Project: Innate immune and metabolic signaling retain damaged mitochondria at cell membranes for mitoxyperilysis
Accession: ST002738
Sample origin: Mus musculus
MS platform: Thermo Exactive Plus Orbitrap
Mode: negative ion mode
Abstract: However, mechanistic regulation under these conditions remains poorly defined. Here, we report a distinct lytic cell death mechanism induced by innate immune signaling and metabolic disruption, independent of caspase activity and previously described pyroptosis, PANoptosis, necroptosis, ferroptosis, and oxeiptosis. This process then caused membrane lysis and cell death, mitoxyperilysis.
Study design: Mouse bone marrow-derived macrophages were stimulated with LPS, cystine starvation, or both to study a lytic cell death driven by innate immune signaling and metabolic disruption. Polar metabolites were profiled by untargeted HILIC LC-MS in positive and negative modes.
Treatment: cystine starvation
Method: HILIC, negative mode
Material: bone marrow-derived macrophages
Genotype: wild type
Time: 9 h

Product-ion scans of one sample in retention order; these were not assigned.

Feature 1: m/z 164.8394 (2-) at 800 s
strong (>30%): 164.837

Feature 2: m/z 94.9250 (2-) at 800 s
strong (>30%): 79.957 94.925
weak (<5%): 76.970

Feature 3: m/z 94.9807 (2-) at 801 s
strong (>30%): 79.957 94.981

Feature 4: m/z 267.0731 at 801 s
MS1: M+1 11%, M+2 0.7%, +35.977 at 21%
strong (>30%): 135.031
medium (5-30%): 267.073

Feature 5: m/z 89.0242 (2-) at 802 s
strong (>30%): 89.024
weak (<5%): 71.013 87.009

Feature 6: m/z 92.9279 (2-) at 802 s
strong (>30%): 92.928
medium (5-30%): 93.035
weak (<5%): 91.632

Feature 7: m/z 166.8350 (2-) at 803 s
strong (>30%): 166.836
medium (5-30%): 148.973

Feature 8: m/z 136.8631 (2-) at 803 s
strong (>30%): 136.863
weak (<5%): 93.035

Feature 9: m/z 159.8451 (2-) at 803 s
strong (>30%): 159.845
weak (<5%): 52.930 58.538 59.880 61.108 65.861 68.271 81.883 83.018 85.712 95.993 141.316 168.418

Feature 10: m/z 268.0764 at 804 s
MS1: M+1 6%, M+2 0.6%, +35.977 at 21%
strong (>30%): 135.031 136.035 268.077
medium (5-30%): 136.029

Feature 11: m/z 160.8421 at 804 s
strong (>30%): 160.842

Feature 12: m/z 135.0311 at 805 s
strong (>30%): 135.031
medium (5-30%): 92.025 108.020
weak (<5%): 126.031

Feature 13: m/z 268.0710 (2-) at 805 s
strong (>30%): 135.031 136.035
medium (5-30%): 136.029

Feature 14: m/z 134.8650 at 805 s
strong (>30%): 134.865
medium (5-30%): 92.025
weak (<5%): 108.020 126.031

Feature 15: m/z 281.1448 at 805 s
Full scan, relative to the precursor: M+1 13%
strong (>30%): 243.171
medium (5-30%): 130.087 199.182
weak (<5%): 59.013 59.897 115.867 128.953 202.242 214.945 231.148 278.093

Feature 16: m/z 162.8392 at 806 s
strong (>30%): 162.839

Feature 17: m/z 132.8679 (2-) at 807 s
strong (>30%): 132.868
weak (<5%): 132.900

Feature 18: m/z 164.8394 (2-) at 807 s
strong (>30%): 164.837

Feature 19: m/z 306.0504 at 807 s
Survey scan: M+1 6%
strong (>30%): 135.031 136.035 268.077
medium (5-30%): 136.028
weak (<5%): 270.081

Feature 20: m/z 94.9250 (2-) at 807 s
strong (>30%): 79.957 94.925

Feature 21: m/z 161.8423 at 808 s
strong (>30%): 161.842
weak (<5%): 119.036

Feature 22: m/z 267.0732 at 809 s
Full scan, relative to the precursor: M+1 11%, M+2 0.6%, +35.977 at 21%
strong (>30%): 135.031
medium (5-30%): 267.073

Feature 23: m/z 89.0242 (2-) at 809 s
strong (>30%): 89.024
weak (<5%): 71.013 87.009

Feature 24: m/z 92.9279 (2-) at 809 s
strong (>30%): 92.928
weak (<5%): 85.989

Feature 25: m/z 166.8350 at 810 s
strong (>30%): 166.836
medium (5-30%): 148.973
weak (<5%): 91.632

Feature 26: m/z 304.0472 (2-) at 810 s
strong (>30%): 135.031 136.035 268.077
medium (5-30%): 136.029

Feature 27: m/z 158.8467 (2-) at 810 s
strong (>30%): 158.847
medium (5-30%): 97.066
weak (<5%): 59.013 82.832 83.131 114.949 115.076 122.885 137.205 141.900 151.811 168.387 174.416 179.188

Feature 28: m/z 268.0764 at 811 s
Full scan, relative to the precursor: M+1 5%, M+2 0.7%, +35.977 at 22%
strong (>30%): 135.031 136.035 268.077
medium (5-30%): 136.029

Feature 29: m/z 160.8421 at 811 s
strong (>30%): 160.842

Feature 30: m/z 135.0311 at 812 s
strong (>30%): 135.031
medium (5-30%): 92.025 108.020
weak (<5%): 126.031

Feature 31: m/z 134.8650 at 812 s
strong (>30%): 134.865
medium (5-30%): 92.025
weak (<5%): 91.634 108.020 126.031

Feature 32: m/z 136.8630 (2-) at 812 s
strong (>30%): 136.863
weak (<5%): 93.035

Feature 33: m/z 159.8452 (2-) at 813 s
strong (>30%): 159.845
weak (<5%): 129.844 173.125 175.171

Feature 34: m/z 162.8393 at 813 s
strong (>30%): 162.839

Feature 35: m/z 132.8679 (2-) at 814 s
strong (>30%): 132.868

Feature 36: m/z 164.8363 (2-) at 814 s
strong (>30%): 164.837
weak (<5%): 91.632

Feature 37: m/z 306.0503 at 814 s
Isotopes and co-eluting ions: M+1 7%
strong (>30%): 135.031 136.035 268.077
medium (5-30%): 136.029
weak (<5%): 270.081

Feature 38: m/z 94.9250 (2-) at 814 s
strong (>30%): 79.957 94.925
weak (<5%): 76.970

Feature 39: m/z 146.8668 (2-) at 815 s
strong (>30%): 146.867
weak (<5%): 59.383 59.473 74.940 85.029 101.102 104.310 105.084 110.990 111.979 115.684 130.944 133.823 159.284

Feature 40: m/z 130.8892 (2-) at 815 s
strong (>30%): 130.889
medium (5-30%): 87.045
weak (<5%): 50.967 69.034 77.501 85.066 86.142 88.040 89.044 89.242 91.779 113.025 122.602 144.892

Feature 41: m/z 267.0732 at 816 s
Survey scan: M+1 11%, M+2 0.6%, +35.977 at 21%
strong (>30%): 135.031
medium (5-30%): 267.073

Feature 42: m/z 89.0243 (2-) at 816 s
strong (>30%): 89.024
weak (<5%): 71.013 87.009

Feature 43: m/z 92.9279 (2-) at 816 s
strong (>30%): 92.928
weak (<5%): 57.245 63.141 64.461 67.084 68.012 70.631 74.259 83.485 113.461

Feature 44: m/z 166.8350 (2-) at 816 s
strong (>30%): 166.836
medium (5-30%): 148.973

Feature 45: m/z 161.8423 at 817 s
strong (>30%): 161.842
weak (<5%): 91.633 119.037

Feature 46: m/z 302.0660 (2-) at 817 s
strong (>30%): 150.042 266.090
medium (5-30%): 135.031 267.074
weak (<5%): 56.301 83.274 146.481 171.960 187.324 228.556 267.989 307.341 312.545 324.277

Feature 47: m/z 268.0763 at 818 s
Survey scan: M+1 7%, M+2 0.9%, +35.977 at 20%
strong (>30%): 135.031 136.035 268.077
medium (5-30%): 136.029

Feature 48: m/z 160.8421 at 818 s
strong (>30%): 160.842

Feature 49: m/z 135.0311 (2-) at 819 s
strong (>30%): 135.031
medium (5-30%): 92.025 108.020
weak (<5%): 126.031

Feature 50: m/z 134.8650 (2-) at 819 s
strong (>30%): 134.865
medium (5-30%): 92.025 108.020
weak (<5%): 126.031

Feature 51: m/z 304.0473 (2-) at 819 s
strong (>30%): 135.031 136.035 268.077
medium (5-30%): 136.029
weak (<5%): 266.090

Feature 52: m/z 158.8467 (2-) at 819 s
strong (>30%): 158.847
weak (<5%): 59.013 97.066 115.077

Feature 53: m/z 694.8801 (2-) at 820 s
strong (>30%): 101.024 113.025 290.088
medium (5-30%): 100.041 119.035 126.056 142.051 151.443 153.292 161.045 202.072 236.075 262.092 861.097

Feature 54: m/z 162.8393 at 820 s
strong (>30%): 162.839

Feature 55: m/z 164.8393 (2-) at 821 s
strong (>30%): 164.837

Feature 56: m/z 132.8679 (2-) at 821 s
strong (>30%): 132.868

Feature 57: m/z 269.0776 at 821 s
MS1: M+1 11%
strong (>30%): 135.031 136.035 269.078
medium (5-30%): 136.029 137.036
weak (<5%): 137.031

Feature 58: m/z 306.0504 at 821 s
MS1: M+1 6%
strong (>30%): 135.031 136.035 268.077
medium (5-30%): 136.029
weak (<5%): 270.081

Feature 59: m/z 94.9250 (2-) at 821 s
strong (>30%): 94.925
medium (5-30%): 79.957
weak (<5%): 50.215 50.930 54.246 54.345 55.953 57.140 74.577 76.970 78.853 87.442 101.284

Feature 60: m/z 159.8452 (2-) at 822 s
strong (>30%): 159.845
medium (5-30%): 160.842
weak (<5%): 160.041

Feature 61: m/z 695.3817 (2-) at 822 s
strong (>30%): 101.024 290.088
medium (5-30%): 100.040 113.024 119.035 142.051 143.035 154.051 161.046 170.046 202.072 262.094 291.090 1354.776

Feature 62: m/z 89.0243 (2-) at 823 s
strong (>30%): 89.024
weak (<5%): 71.013 87.009

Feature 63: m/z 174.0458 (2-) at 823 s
strong (>30%): 52.472 57.862 65.827 69.571 80.781 82.010 86.418 111.399 125.551 154.232 168.033 170.351

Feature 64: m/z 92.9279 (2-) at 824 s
strong (>30%): 92.928
weak (<5%): 60.467 63.109 64.145 73.525 78.069 81.235 82.368

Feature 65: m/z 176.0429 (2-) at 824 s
strong (>30%): 52.241 60.469 61.448 77.210 81.526 85.851 91.862 99.551 107.788 111.215 113.317 135.420 145.835 152.954

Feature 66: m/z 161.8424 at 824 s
strong (>30%): 161.842
weak (<5%): 119.036

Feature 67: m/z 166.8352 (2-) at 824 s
strong (>30%): 166.836
weak (<5%): 148.973

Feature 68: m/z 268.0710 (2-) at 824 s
strong (>30%): 135.031 136.035
medium (5-30%): 136.029

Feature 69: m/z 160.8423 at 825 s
strong (>30%): 160.842

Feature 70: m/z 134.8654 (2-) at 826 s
strong (>30%): 134.865
weak (<5%): 92.025 108.020

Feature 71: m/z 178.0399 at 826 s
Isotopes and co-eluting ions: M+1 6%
strong (>30%): 52.971 59.966 73.993 84.020 128.859 132.895 133.953 135.032 178.037

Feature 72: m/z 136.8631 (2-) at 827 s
strong (>30%): 136.863
weak (<5%): 93.035

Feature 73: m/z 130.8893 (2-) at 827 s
strong (>30%): 130.889
medium (5-30%): 87.045
weak (<5%): 85.066 113.025

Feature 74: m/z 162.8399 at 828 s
strong (>30%): 162.839

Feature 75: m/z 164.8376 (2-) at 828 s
strong (>30%): 164.837

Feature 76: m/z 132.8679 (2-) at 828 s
strong (>30%): 132.868

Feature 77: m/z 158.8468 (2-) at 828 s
strong (>30%): 158.847
weak (<5%): 97.066 115.076

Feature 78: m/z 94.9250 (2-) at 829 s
strong (>30%): 94.925
medium (5-30%): 79.957
weak (<5%): 50.224 50.359 51.514 53.971 57.240 62.093 62.954 76.970 99.511

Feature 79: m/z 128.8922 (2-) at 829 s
strong (>30%): 128.892
weak (<5%): 57.034 59.013 85.029 85.066 111.045

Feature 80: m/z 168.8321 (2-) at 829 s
strong (>30%): 168.832
weak (<5%): 125.097 126.904

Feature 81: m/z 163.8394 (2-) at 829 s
strong (>30%): 163.840
medium (5-30%): 164.836
weak (<5%): 164.072

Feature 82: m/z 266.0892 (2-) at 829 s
strong (>30%): 150.042
medium (5-30%): 133.016 176.058 266.090

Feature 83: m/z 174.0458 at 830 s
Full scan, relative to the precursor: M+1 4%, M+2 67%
strong (>30%): 56.724 57.138 58.572 64.478 68.917 85.808 86.516 88.596 100.696 104.583 109.644 128.401 133.782 136.863

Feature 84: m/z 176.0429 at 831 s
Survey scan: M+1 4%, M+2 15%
strong (>30%): 59.735 62.228 63.319 71.672 86.413 87.721 87.997 91.634 101.119 108.422

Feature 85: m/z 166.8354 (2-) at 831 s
strong (>30%): 166.835
weak (<5%): 148.973

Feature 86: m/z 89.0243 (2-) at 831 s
strong (>30%): 89.024
weak (<5%): 71.013 87.009

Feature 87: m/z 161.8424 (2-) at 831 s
strong (>30%): 161.842
medium (5-30%): 162.839
weak (<5%): 162.042

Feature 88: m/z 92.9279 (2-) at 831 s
strong (>30%): 92.928
weak (<5%): 78.705 78.956 97.034

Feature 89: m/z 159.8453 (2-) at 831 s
strong (>30%): 159.845
medium (5-30%): 160.842

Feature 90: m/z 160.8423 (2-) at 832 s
strong (>30%): 160.842

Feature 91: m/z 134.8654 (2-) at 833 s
strong (>30%): 134.865
weak (<5%): 134.895 135.031
